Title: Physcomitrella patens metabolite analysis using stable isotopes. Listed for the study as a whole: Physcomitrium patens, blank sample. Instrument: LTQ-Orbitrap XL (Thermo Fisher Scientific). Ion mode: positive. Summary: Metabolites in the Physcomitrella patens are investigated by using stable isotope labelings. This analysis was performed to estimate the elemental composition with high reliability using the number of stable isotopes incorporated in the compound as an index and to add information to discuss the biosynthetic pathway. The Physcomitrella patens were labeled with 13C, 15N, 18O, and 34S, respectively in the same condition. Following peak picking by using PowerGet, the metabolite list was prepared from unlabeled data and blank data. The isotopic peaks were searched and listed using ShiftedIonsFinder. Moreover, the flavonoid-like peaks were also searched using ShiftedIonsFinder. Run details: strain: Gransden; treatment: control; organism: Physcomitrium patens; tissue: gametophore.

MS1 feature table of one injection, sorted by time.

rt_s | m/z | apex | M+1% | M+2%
350 | 584.089 | 2.1e4 | - | -
350 | 364.100 | 2.0e4 | - | -
350 | 336.096 | 1.8e4 | - | -
352 | 459.150 | 1.1e5 | - | -
352 | 361.173 | 1.0e5 | - | -
352 | 207.134 | 1.0e5 | - | -
352 | 350.121 | 8.6e4 | - | -
352 | 428.213 | 6.1e4 | - | -
352 | 296.066 | 5.7e4 | - | -
352 | 670.126 | 3.6e4 | - | -
352 | 455.080 | 2.4e4 | - | -
352 | 356.087 | 2.2e4 | - | -
352 | 212.022 | 2.1e4 | - | -
352 | 252.108 | 2.0e4 | - | -
354 | 294.130 | 1.3e5 | - | -
354 | 186.016 | 7.1e4 | - | -
354 | 491.067 | 6.1e4 | - | -
354 | 460.166 | 6.1e4 | - | -
354 | 503.140 | 5.7e4 | - | -
354 | 447.078 | 4.7e4 | - | -
354 | 408.090 | 2.9e4 | - | -
354 | 361.183 | 2.9e4 | - | -
354 | 494.348 | 2.8e4 | - | -
354 | 503.172 | 2.8e4 | - | -
354 | 249.206 | 2.3e4 | - | -
354 | 267.119 | 2.2e4 | - | -
354 | 405.163 | 2.2e4 | - | -
354 | 466.123 | 2.0e4 | - | -
354 | 172.956 | 1.9e4 | - | -
354 | 351.078 | 1.9e4 | - | -
355 | 334.053 | 7.3e4 | - | -
355 | 284.134 | 6.9e4 | - | -
355 | 148.054 | 6.2e4 | - | -
355 | 134.081 | 6.1e4 | - | -
355 | 393.090 | 6.0e4 | - | -
355 | 714.115 | 5.9e4 | - | -
355 | 393.081 | 5.7e4 | - | -
355 | 608.089 | 4.8e4 | - | -
355 | 113.000 | 4.5e4 | - | -
355 | 374.129 | 4.5e4 | - | -
355 | 755.142 | 3.7e4 | - | -
355 | 149.057 | 3.6e4 | - | -
355 | 540.144 | 3.4e4 | - | -
355 | 359.075 | 3.4e4 | - | -
355 | 638.121 | 3.3e4 | - | -
355 | 148.072 | 3.0e4 | - | -
355 | 498.132 | 2.8e4 | - | -
355 | 327.140 | 2.5e4 | - | -
355 | 148.085 | 2.4e4 | - | -
355 | 395.059 | 2.0e4 | - | -
355 | 710.235 | 2.0e4 | - | -
355 | 668.224 | 1.7e4 | - | -
355 | 409.111 | 1.7e4 | - | -
355 | 944.273 | 1.6e4 | - | -
355 | 419.975 | 1.6e4 | - | -
357 | 409.157 | 4.8e4 | - | -
357 | 479.012 | 4.5e4 | - | -
357 | 506.172 | 3.8e4 | - | -
357 | 279.988 | 3.3e4 | - | -
357 | 300.059 | 3.2e4 | - | -
357 | 300.129 | 3.0e4 | - | -
357 | 442.167 | 2.9e4 | - | -
357 | 221.113 | 2.7e4 | - | -
357 | 381.035 | 2.6e4 | - | -
357 | 339.092 | 2.6e4 | - | -
357 | 248.088 | 2.4e4 | - | -
357 | 475.177 | 2.2e4 | - | -
357 | 417.012 | 2.2e4 | - | -
357 | 246.037 | 2.2e4 | - | -
357 | 377.025 | 2.1e4 | - | -
357 | 270.967 | 1.9e4 | - | -
357 | 449.117 | 1.9e4 | - | -
357 | 357.250 | 1.7e4 | - | -
359 | 159.076 | 1.3e5 | - | -
359 | 133.061 | 9.1e4 | - | -
359 | 512.023 | 7.6e4 | - | -
359 | 208.030 | 5.9e4 | - | -
359 | 148.067 | 5.0e4 | - | -
359 | 513.031 | 5.0e4 | - | -
359 | 290.076 | 4.3e4 | - | -
359 | 451.030 | 4.0e4 | - | -
359 | 294.003 | 3.6e4 | - | -
359 | 426.101 | 3.4e4 | - | -
359 | 230.946 | 3.4e4 | - | -
359 | 263.101 | 3.4e4 | - | -
359 | 148.048 | 2.9e4 | - | -
359 | 399.090 | 2.9e4 | - | -
359 | 523.200 | 2.8e4 | - | -
359 | 214.082 | 2.7e4 | - | -
359 | 148.049 | 2.7e4 | - | -
359 | 483.069 | 2.2e4 | - | -
359 | 293.063 | 2.1e4 | - | -
359 | 148.039 | 2.1e4 | - | -
359 | 225.016 | 1.8e4 | - | -
359 | 286.113 | 1.7e4 | - | -
359 | 311.993 | 1.7e4 | - | -
359 | 412.050 | 1.6e4 | - | -
360 | 385.092 | 1.5e5 | 11 | 8
360 | 504.041 | 1.3e5 | - | -
360 | 323.977 | 1.1e5 | - | -
